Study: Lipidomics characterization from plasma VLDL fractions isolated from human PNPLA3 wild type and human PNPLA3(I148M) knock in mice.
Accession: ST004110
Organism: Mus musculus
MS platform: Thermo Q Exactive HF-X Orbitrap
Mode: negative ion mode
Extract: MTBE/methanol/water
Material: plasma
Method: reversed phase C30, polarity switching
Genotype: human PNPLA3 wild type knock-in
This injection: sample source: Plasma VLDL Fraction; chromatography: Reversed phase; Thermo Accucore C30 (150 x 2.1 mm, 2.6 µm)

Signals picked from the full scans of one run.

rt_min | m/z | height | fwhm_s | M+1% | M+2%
18.82 | 247.795 | 1.0e5 | 47 | - | -
18.82 | 386.130 | 8.1e4 | 7 | - | -
18.82 | 458.895 | 6.0e4 | 11 | - | -
18.82 | 314.109 | 5.4e4 | 4 | - | -
18.83 | 325.185 | 1.1e5 | 132 | - | -
18.83 | 239.130 | 7.3e4 | 8 | - | -
18.83 | 258.122 | 6.8e4 | 7 | - | -
18.83 | 658.819 | 6.2e4 | 7 | - | -
18.85 | 231.048 | 9.5e4 | 32 | - | -
18.85 | 284.943 | 8.4e4 | 6 | - | -
18.85 | 713.620 | 7.4e4 | 7 | - | -
18.86 | 568.893 | 1.3e5 | 63 | - | -
18.86 | 484.955 | 9.0e4 | 6 | - | -
18.86 | 285.909 | 6.5e4 | 8 | - | -
18.86 | 625.577 | 6.3e4 | 14 | - | -
18.87 | 743.596 | 8.6e4 | 11 | - | -
18.87 | 249.014 | 8.0e4 | 9 | - | -
18.87 | 428.964 | 6.8e4 | 9 | - | -
18.87 | 554.525 | 6.2e4 | 7 | - | -
18.89 | 581.554 | 9.3e4 | 8 | - | -
18.90 | 758.942 | 8.3e4 | 13 | - | -
18.92 | 371.902 | 9.9e4 | 16 | - | -
18.92 | 346.998 | 8.7e4 | 11 | - | -
18.92 | 550.946 | 7.7e4 | 5 | - | -
18.93 | 425.400 | 1.1e5 | 8 | - | -
18.93 | 301.525 | 7.7e4 | 17 | - | -
18.95 | 540.509 | 1.8e5 | 33 | - | -
18.95 | 249.214 | 9.9e4 | 37 | - | -
18.95 | 920.952 | 6.3e4 | 10 | - | -
18.96 | 248.830 | 1.0e5 | 26 | - | -
18.96 | 514.455 | 7.7e4 | 25 | - | -
18.98 | 582.882 | 8.5e4 | 8 | - | -
18.99 | 372.127 | 1.1e5 | 95 | - | -
18.99 | 624.603 | 8.0e4 | 11 | - | -
18.99 | 344.091 | 7.9e4 | 5 | - | -
18.99 | 285.968 | 7.5e4 | 14 | - | -
18.99 | 471.943 | 5.5e4 | 10 | - | -
19.01 | 510.498 | 1.3e5 | 120 | - | -
19.01 | 772.959 | 8.7e4 | 17 | - | -
19.01 | 554.525 | 8.1e4 | 4 | - | -
19.01 | 204.940 | 6.1e4 | 5 | - | -
19.02 | 467.948 | 9.4e4 | 9 | - | -
19.02 | 294.180 | 9.1e4 | 19 | - | -
19.02 | 246.978 | 7.9e4 | 21 | - | -
19.02 | 278.111 | 7.4e4 | 10 | - | -
19.02 | 582.909 | 6.7e4 | 7 | - | -
19.04 | 224.949 | 1.7e5 | 25 | - | -
19.04 | 397.369 | 8.7e4 | 8 | - | -
19.05 | 250.160 | 1.2e5 | 48 | - | -
19.05 | 273.121 | 1.1e5 | 31 | - | -
19.05 | 709.647 | 8.1e4 | 7 | - | -
19.05 | 552.942 | 6.7e4 | 11 | - | -
19.06 | 552.545 | 7.5e4 | 13 | - | -
19.08 | 314.109 | 7.9e4 | 9 | - | -
19.09 | 694.637 | 1.1e5 | 4 | - | -
19.09 | 367.907 | 8.0e4 | 20 | - | -
19.09 | 411.385 | 7.8e4 | 12 | - | -
19.11 | 455.411 | 9.9e4 | 58 | - | -
19.11 | 793.631 | 7.3e4 | 7 | - | -
19.11 | 456.898 | 7.2e4 | 6 | - | -
19.14 | 514.455 | 9.5e4 | 5 | - | -
19.14 | 736.587 | 8.8e4 | 9 | - | -
19.14 | 208.073 | 7.6e4 | 30 | - | -
19.14 | 304.127 | 6.7e4 | 28 | - | -
19.15 | 225.897 | 1.1e5 | 8 | - | -
19.15 | 482.466 | 7.5e4 | 14 | - | -
19.15 | 640.811 | 6.8e4 | 4 | - | -
19.15 | 262.990 | 6.4e4 | 11 | - | -
19.17 | 472.936 | 7.8e4 | 10 | - | -
19.17 | 209.927 | 7.4e4 | 11 | - | -
19.18 | 540.924 | 6.9e4 | 10 | - | -
19.20 | 568.540 | 1.8e5 | 17 | - | -
19.20 | 224.946 | 1.5e5 | 9 | - | -
19.20 | 455.152 | 1.1e5 | 39 | - | -
19.20 | 457.389 | 9.4e4 | 25 | - | -
19.20 | 375.164 | 8.4e4 | 14 | - | -
19.20 | 249.117 | 8.0e4 | 8 | - | -
19.20 | 276.104 | 6.1e4 | 11 | - | -
19.20 | 207.931 | 6.1e4 | 8 | - | -
19.20 | 238.008 | 5.7e4 | 5 | - | -
19.21 | 414.125 | 7.1e4 | 6 | - | -
19.21 | 262.124 | 6.6e4 | 6 | - | -
19.23 | 249.214 | 1.0e5 | 6 | - | -
19.23 | 428.964 | 8.1e4 | 13 | - | -
19.23 | 208.049 | 6.3e4 | 8 | - | -
19.24 | 543.028 | 7.6e4 | 13 | - | -
19.24 | 920.952 | 7.1e4 | 12 | - | -
19.25 | 624.860 | 7.7e4 | 10 | - | -
19.25 | 374.907 | 7.5e4 | 6 | - | -
19.27 | 266.911 | 8.8e4 | 14 | - | -
19.28 | 467.948 | 8.6e4 | 23 | - | -
19.30 | 346.997 | 9.1e4 | 13 | - | -
19.30 | 554.525 | 7.5e4 | 8 | - | -
19.31 | 840.946 | 9.1e4 | 10 | - | -
19.31 | 514.455 | 7.3e4 | 7 | - | -
19.33 | 425.401 | 7.8e4 | 19 | - | -
19.33 | 344.091 | 7.2e4 | 8 | - | -
19.33 | 208.073 | 7.0e4 | 9 | - | -
19.33 | 255.110 | 6.5e4 | 5 | - | -
19.34 | 253.089 | 8.5e4 | 18 | - | -
19.36 | 709.647 | 8.0e4 | 20 | - | -
19.36 | 566.561 | 7.8e4 | 15 | - | -
19.37 | 581.532 | 1.0e5 | 33 | - | -
19.37 | 238.932 | 8.8e4 | 15 | - | -
19.37 | 497.459 | 7.9e4 | 4 | - | -
19.37 | 482.958 | 6.6e4 | 8 | - | -
19.39 | 609.585 | 8.8e4 | 11 | - | -
19.39 | 542.855 | 5.6e4 | 7 | - | -
19.40 | 249.119 | 9.9e4 | 61 | - | -
19.40 | 397.369 | 6.5e4 | 6 | - | -
19.40 | 588.835 | 6.1e4 | 18 | - | -
19.42 | 411.385 | 7.2e4 | 12 | - | -
19.42 | 421.943 | 6.4e4 | 9 | - | -
19.42 | 371.169 | 6.0e4 | 11 | - | -
19.43 | 654.826 | 1.0e5 | 70 | - | -
19.43 | 203.021 | 1.0e5 | 43 | - | -
19.43 | 317.966 | 7.7e4 | 5 | - | -
19.45 | 249.214 | 1.1e5 | 26 | - | -
19.45 | 362.942 | 9.7e4 | 77 | - | -
19.45 | 374.907 | 9.3e4 | 27 | - | -
19.46 | 362.876 | 1.1e5 | 74 | - | -
19.46 | 736.586 | 1.0e5 | 12 | - | -
19.46 | 731.623 | 8.8e4 | 41 | - | -
19.47 | 278.111 | 1.0e5 | 44 | - | -
19.47 | 414.125 | 9.1e4 | 11 | - | -
19.47 | 427.157 | 9.0e4 | 13 | - | -
19.47 | 384.084 | 8.0e4 | 33 | - | -
19.47 | 514.455 | 7.8e4 | 5 | - | -
19.47 | 386.130 | 7.6e4 | 37 | - | -
19.47 | 204.970 | 5.4e4 | 7 | - | -
19.49 | 236.930 | 1.4e5 | 6 | - | -
19.49 | 292.090 | 8.7e4 | 12 | - | -
19.49 | 514.922 | 7.2e4 | 10 | - | -
19.50 | 294.179 | 9.1e4 | 19 | - | -
19.50 | 273.121 | 9.0e4 | 4 | - | -
19.50 | 238.008 | 8.4e4 | 8 | - | -
19.53 | 484.955 | 9.2e4 | 39 | - | -
19.53 | 457.167 | 8.8e4 | 4 | - | -
19.53 | 552.943 | 7.3e4 | 9 | - | -
19.53 | 1011.872 | 7.0e4 | 15 | - | -
19.55 | 264.934 | 1.0e5 | 21 | - | -
19.55 | 248.828 | 8.8e4 | 19 | - | -
19.55 | 529.472 | 7.9e4 | 31 | - | -
19.56 | 331.113 | 9.5e4 | 5 | - | -
19.56 | 472.936 | 7.2e4 | 18 | - | -
19.56 | 257.125 | 7.1e4 | 14 | - | -
19.58 | 300.976 | 5.7e4 | 7 | - | -
19.59 | 348.870 | 6.9e4 | 5 | - | -
19.61 | 524.514 | 1.4e5 | 61 | - | -
19.61 | 241.095 | 1.0e5 | 34 | - | -
19.61 | 250.981 | 9.3e4 | 12 | - | -
19.62 | 653.609 | 1.1e5 | 11 | - | -
19.62 | 709.648 | 1.0e5 | 12 | - | -
19.64 | 224.950 | 1.4e5 | 14 | - | -
19.65 | 232.932 | 1.2e5 | 53 | - | -
19.65 | 442.895 | 9.9e4 | 10 | - | -
19.65 | 266.910 | 9.8e4 | 5 | - | -
19.65 | 793.630 | 8.8e4 | 12 | - | -
19.65 | 203.021 | 8.7e4 | 45 | - | -
19.65 | 613.567 | 8.6e4 | 9 | - | -
19.65 | 301.526 | 7.3e4 | 9 | - | -
19.67 | 514.894 | 7.5e4 | 5 | - | -
19.68 | 273.121 | 9.3e4 | 9 | - | -
19.70 | 719.587 | 1.2e5 | 38 | - | -
19.70 | 840.945 | 9.5e4 | 5 | - | -
19.70 | 486.423 | 7.2e4 | 9 | - | -
19.70 | 428.101 | 6.9e4 | 5 | - | -
19.70 | 315.143 | 6.7e4 | 3 | - | -
19.70 | 222.000 | 5.9e4 | 10 | - | -
19.71 | 329.159 | 1.1e5 | 143 | - | -
19.71 | 743.596 | 8.8e4 | 21 | - | -
19.71 | 497.440 | 7.7e4 | 8 | - | -
19.71 | 246.978 | 6.5e4 | 6 | - | -
19.72 | 538.530 | 1.2e5 | 95 | - | -
19.72 | 218.078 | 1.1e5 | 119 | - | -
19.72 | 756.946 | 9.5e4 | 14 | - | -
19.72 | 253.089 | 8.2e4 | 7 | - | -
19.72 | 624.859 | 5.5e4 | 6 | - | -
19.74 | 553.522 | 1.8e5 | 76 | - | -
19.74 | 838.949 | 1.4e5 | 20 | - | -
19.74 | 624.603 | 1.0e5 | 21 | - | -
19.74 | 300.976 | 8.2e4 | 7 | - | -
19.74 | 229.108 | 6.0e4 | 14 | - | -
19.75 | 556.872 | 5.7e4 | 8 | - | -
19.77 | 596.572 | 1.7e5 | 19 | - | -
19.77 | 414.125 | 1.1e5 | 13 | - | -
19.77 | 404.095 | 9.7e4 | 48 | - | -
19.77 | 249.117 | 9.5e4 | 14 | - | -
19.77 | 500.907 | 9.2e4 | 9 | - | -
19.77 | 236.106 | 7.4e4 | 8 | - | -
19.77 | 257.126 | 6.6e4 | 7 | - | -
19.79 | 538.927 | 9.6e4 | 38 | - | -
19.79 | 427.156 | 8.1e4 | 9 | - | -
19.79 | 457.167 | 7.4e4 | 6 | - | -
19.80 | 224.947 | 1.7e5 | 67 | - | -
19.80 | 317.966 | 1.1e5 | 17 | - | -
19.81 | 529.472 | 7.1e4 | 18 | - | -
19.81 | 235.919 | 6.6e4 | 7 | - | -
19.83 | 352.854 | 1.3e5 | 4 | - | -
19.83 | 751.718 | 1.0e5 | 11 | - | -
19.83 | 758.942 | 5.4e4 | 9 | - | -
19.84 | 736.587 | 9.5e4 | 15 | - | -
19.84 | 245.989 | 7.3e4 | 5 | - | -
19.84 | 346.998 | 7.0e4 | 9 | - | -
19.84 | 264.095 | 6.7e4 | 6 | - | -
19.86 | 303.914 | 1.4e5 | 102 | - | -
19.86 | 386.130 | 1.1e5 | 14 | - | -
19.86 | 756.946 | 9.3e4 | 16 | - | -
19.86 | 709.645 | 9.1e4 | 4 | - | -
19.86 | 346.872 | 8.5e4 | 9 | - | -
19.86 | 506.871 | 7.0e4 | 9 | - | -
19.86 | 204.970 | 6.3e4 | 13 | - | -
19.86 | 239.129 | 5.6e4 | 7 | - | -
19.87 | 250.981 | 1.1e5 | 23 | - | -
19.87 | 621.620 | 1.1e5 | 27 | - | -
19.89 | 397.369 | 1.1e5 | 19 | - | -
19.89 | 472.936 | 7.7e4 | 5 | - | -
19.89 | 794.952 | 7.7e4 | 15 | - | -
19.89 | 641.599 | 6.5e4 | 4 | - | -
19.90 | 414.125 | 8.6e4 | 4 | - | -
19.90 | 439.890 | 6.1e4 | 12 | - | -
19.92 | 250.160 | 1.1e5 | 40 | - | -
19.92 | 514.922 | 9.0e4 | 17 | - | -
19.93 | 266.910 | 8.0e4 | 28 | - | -
19.93 | 246.977 | 6.7e4 | 5 | - | -
19.95 | 248.730 | 1.7e5 | 44 | - | -
19.95 | 264.934 | 1.3e5 | 72 | - | -
19.95 | 346.872 | 9.4e4 | 7 | - | -
19.95 | 249.220 | 9.3e4 | 11 | - | -
19.95 | 681.640 | 7.7e4 | 20 | - | -
19.95 | 550.945 | 7.1e4 | 10 | - | -
19.96 | 317.083 | 6.8e4 | 12 | - | -
19.99 | 204.970 | 8.8e4 | 19 | - | -
19.99 | 239.903 | 6.7e4 | 7 | - | -
20.00 | 556.872 | 7.3e4 | 10 | - | -
20.02 | 248.830 | 1.0e5 | 8 | - | -
20.02 | 458.895 | 9.4e4 | 10 | - | -
20.02 | 521.915 | 8.6e4 | 7 | - | -
20.02 | 736.586 | 8.6e4 | 8 | - | -
20.03 | 248.937 | 1.8e5 | 8 | - | -
20.03 | 249.023 | 1.3e5 | 7 | - | -
20.03 | 331.113 | 9.8e4 | 6 | - | -
20.03 | 204.940 | 8.4e4 | 11 | - | -
20.05 | 482.467 | 6.8e4 | 6 | - | -
20.06 | 374.907 | 1.1e5 | 5 | - | -
20.06 | 588.836 | 8.8e4 | 6 | - | -
20.06 | 540.509 | 8.2e4 | 6 | - | -
20.06 | 522.911 | 7.5e4 | 19 | - | -
20.08 | 496.482 | 8.6e4 | 6 | - | -
20.08 | 467.948 | 8.0e4 | 32 | - | -
20.08 | 346.998 | 7.8e4 | 15 | - | -
20.08 | 719.588 | 6.7e4 | 12 | - | -
20.09 | 313.047 | 1.3e5 | 49 | - | -
20.09 | 229.916 | 8.2e4 | 4 | - | -
20.09 | 538.927 | 8.2e4 | 10 | - | -
20.09 | 262.124 | 7.9e4 | 10 | - | -
20.11 | 613.565 | 8.2e4 | 6 | - | -
20.11 | 253.089 | 7.5e4 | 6 | - | -
20.11 | 552.943 | 6.5e4 | 8 | - | -
20.12 | 663.667 | 6.0e4 | 16 | - | -
20.15 | 227.028 | 1.0e5 | 22 | - | -
20.15 | 231.049 | 8.6e4 | 64 | - | -
20.16 | 245.989 | 9.5e4 | 18 | - | -
20.16 | 246.978 | 8.1e4 | 10 | - | -
20.16 | 249.220 | 8.0e4 | 6 | - | -
20.16 | 793.630 | 7.8e4 | 9 | - | -
20.16 | 225.897 | 7.3e4 | 5 | - | -
20.18 | 552.545 | 1.5e5 | 70 | - | -
20.18 | 386.130 | 1.1e5 | 17 | - | -
20.18 | 400.109 | 6.8e4 | 5 | - | -
20.19 | 581.554 | 1.6e5 | 107 | - | -
20.19 | 652.634 | 1.2e5 | 13 | - | -
20.19 | 249.213 | 1.2e5 | 24 | - | -
20.19 | 249.118 | 9.2e4 | 15 | - | -
20.19 | 372.127 | 8.8e4 | 27 | - | -
20.21 | 649.651 | 8.2e4 | 10 | - | -
20.21 | 221.154 | 6.8e4 | 9 | - | -
20.22 | 680.666 | 9.9e4 | 8 | - | -
20.22 | 314.109 | 9.4e4 | 17 | - | -
20.22 | 367.907 | 9.2e4 | 20 | - | -
20.22 | 239.129 | 8.0e4 | 15 | - | -
20.22 | 609.564 | 7.1e4 | 5 | - | -
20.24 | 641.598 | 8.8e4 | 14 | - | -
20.25 | 654.825 | 7.9e4 | 16 | - | -
20.25 | 221.999 | 5.8e4 | 6 | - | -
20.27 | 276.104 | 8.3e4 | 8 | - | -
20.27 | 404.095 | 7.4e4 | 6 | - | -
20.28 | 344.091 | 1.0e5 | 10 | - | -
20.28 | 250.160 | 8.2e4 | 4 | - | -
20.28 | 586.838 | 7.8e4 | 25 | - | -
20.30 | 458.895 | 9.2e4 | 11 | - | -
20.30 | 525.491 | 7.5e4 | 9 | - | -
20.31 | 609.586 | 1.2e5 | 15 | - | -
20.31 | 510.498 | 9.1e4 | 36 | - | -
20.31 | 426.951 | 8.8e4 | 10 | - | -
20.31 | 285.968 | 8.2e4 | 6 | - | -
20.32 | 250.981 | 1.2e5 | 54 | - | -
20.32 | 249.219 | 7.6e4 | 13 | - | -
20.32 | 371.169 | 6.8e4 | 9 | - | -
20.34 | 244.107 | 9.0e4 | 14 | - | -
20.37 | 266.910 | 8.7e4 | 23 | - | -
20.37 | 780.754 | 8.4e4 | 4 | - | -
20.37 | 246.978 | 8.1e4 | 10 | - | -
20.37 | 582.557 | 6.4e4 | 7 | - | -
20.38 | 273.121 | 1.1e5 | 40 | - | -
20.38 | 608.608 | 9.0e4 | 15 | - | -
20.38 | 609.564 | 8.6e4 | 7 | - | -
20.38 | 538.926 | 7.5e4 | 13 | - | -
20.40 | 346.872 | 1.3e5 | 4 | - | -
20.40 | 348.870 | 8.9e4 | 5 | - | -
20.40 | 439.889 | 6.1e4 | 7 | - | -
20.41 | 608.847 | 7.5e4 | 7 | - | -
20.44 | 227.028 | 9.2e4 | 28 | - | -
20.44 | 568.892 | 9.0e4 | 9 | - | -
20.44 | 460.892 | 7.0e4 | 14 | - | -
20.46 | 331.113 | 8.5e4 | 15 | - | -
20.46 | 238.008 | 7.0e4 | 7 | - | -
20.46 | 427.107 | 6.0e4 | 9 | - | -
20.47 | 731.624 | 1.2e5 | 31 | - | -
20.47 | 548.883 | 6.8e4 | 11 | - | -
20.48 | 236.106 | 1.1e5 | 49 | - | -
20.48 | 486.952 | 1.1e5 | 60 | - | -
20.48 | 492.856 | 1.0e5 | 34 | - | -
20.48 | 719.588 | 6.5e4 | 6 | - | -
20.48 | 525.491 | 6.5e4 | 10 | - | -
20.48 | 301.527 | 6.4e4 | 10 | - | -
20.50 | 404.095 | 8.5e4 | 18 | - | -
20.50 | 454.436 | 7.1e4 | 7 | - | -
20.50 | 480.959 | 6.9e4 | 5 | - | -
20.51 | 250.160 | 1.2e5 | 10 | - | -
20.51 | 247.795 | 9.3e4 | 10 | - | -
20.51 | 286.116 | 8.0e4 | 7 | - | -
20.51 | 281.944 | 6.7e4 | 6 | - | -
20.51 | 472.912 | 5.4e4 | 4 | - | -
20.53 | 442.895 | 9.7e4 | 10 | - | -
20.53 | 314.109 | 9.0e4 | 13 | - | -
20.53 | 213.099 | 8.0e4 | 31 | - | -
20.53 | 995.881 | 8.0e4 | 6 | - | -
20.54 | 278.111 | 1.0e5 | 22 | - | -
20.54 | 317.082 | 9.7e4 | 15 | - | -
20.54 | 540.509 | 8.7e4 | 16 | - | -
20.54 | 588.836 | 8.6e4 | 26 | - | -
20.54 | 506.873 | 8.2e4 | 6 | - | -
20.54 | 229.938 | 7.7e4 | 5 | - | -
20.56 | 230.042 | 1.0e5 | 182 | - | -
20.57 | 232.932 | 1.1e5 | 21 | - | -
20.57 | 780.752 | 1.1e5 | 6 | - | -
20.57 | 427.156 | 9.1e4 | 30 | - | -
20.57 | 457.168 | 7.1e4 | 10 | - | -
20.59 | 383.118 | 5.7e4 | 6 | - | -
20.59 | 458.392 | 5.5e4 | 5 | - | -
20.60 | 609.586 | 1.1e5 | 10 | - | -
20.60 | 231.048 | 9.6e4 | 7 | - | -
20.60 | 253.089 | 9.3e4 | 16 | - | -
20.62 | 682.644 | 6.8e4 | 9 | - | -
20.63 | 574.885 | 8.5e4 | 15 | - | -
20.63 | 568.892 | 8.2e4 | 6 | - | -
20.64 | 346.872 | 9.3e4 | 10 | - | -
20.64 | 276.104 | 7.6e4 | 7 | - | -
20.66 | 249.009 | 1.7e5 | 17 | - | -
20.66 | 731.623 | 1.1e5 | 14 | - | -
20.66 | 622.862 | 1.1e5 | 13 | - | -
20.66 | 249.119 | 1.0e5 | 22 | - | -
20.66 | 247.094 | 9.7e4 | 15 | - | -
20.67 | 224.945 | 1.9e5 | 85 | - | -
20.67 | 719.588 | 9.0e4 | 17 | - | -
20.67 | 371.169 | 9.0e4 | 31 | - | -
20.67 | 315.143 | 7.3e4 | 14 | - | -
20.69 | 400.109 | 1.0e5 | 23 | - | -
20.69 | 245.989 | 8.2e4 | 18 | - | -
20.69 | 284.943 | 7.7e4 | 13 | - | -
20.69 | 496.483 | 7.7e4 | 13 | - | -
20.69 | 468.451 | 6.8e4 | 12 | - | -
20.70 | 572.822 | 9.3e4 | 7 | - | -
20.70 | 525.452 | 8.4e4 | 9 | - | -
20.70 | 482.467 | 8.2e4 | 19 | - | -
20.73 | 566.561 | 1.6e5 | 79 | - | -
20.73 | 709.674 | 1.1e5 | 8 | - | -
20.73 | 331.113 | 1.0e5 | 34 | - | -
20.73 | 508.869 | 7.8e4 | 5 | - | -
20.73 | 536.885 | 7.1e4 | 6 | - | -
20.75 | 426.985 | 1.0e5 | 39 | - | -
20.75 | 863.844 | 8.5e4 | 4 | - | -
20.75 | 439.889 | 6.0e4 | 11 | - | -
20.75 | 566.895 | 5.6e4 | 6 | - | -
20.76 | 385.135 | 7.5e4 | 6 | - | -
20.77 | 317.965 | 9.1e4 | 37 | - | -
20.77 | 426.951 | 8.2e4 | 21 | - | -
20.77 | 327.093 | 7.8e4 | 4 | - | -
20.77 | 457.167 | 7.7e4 | 9 | - | -
20.77 | 454.435 | 6.2e4 | 5 | - | -
20.79 | 249.150 | 1.1e5 | 13 | - | -
20.79 | 854.962 | 9.9e4 | 21 | - | -
20.79 | 375.164 | 8.8e4 | 13 | - | -
20.79 | 472.912 | 7.2e4 | 12 | - | -
20.80 | 212.988 | 9.2e4 | 28 | - | -
20.80 | 314.109 | 9.1e4 | 15 | - | -
20.80 | 637.617 | 8.8e4 | 38 | - | -
20.80 | 301.526 | 8.3e4 | 23 | - | -
20.80 | 429.136 | 7.4e4 | 7 | - | -
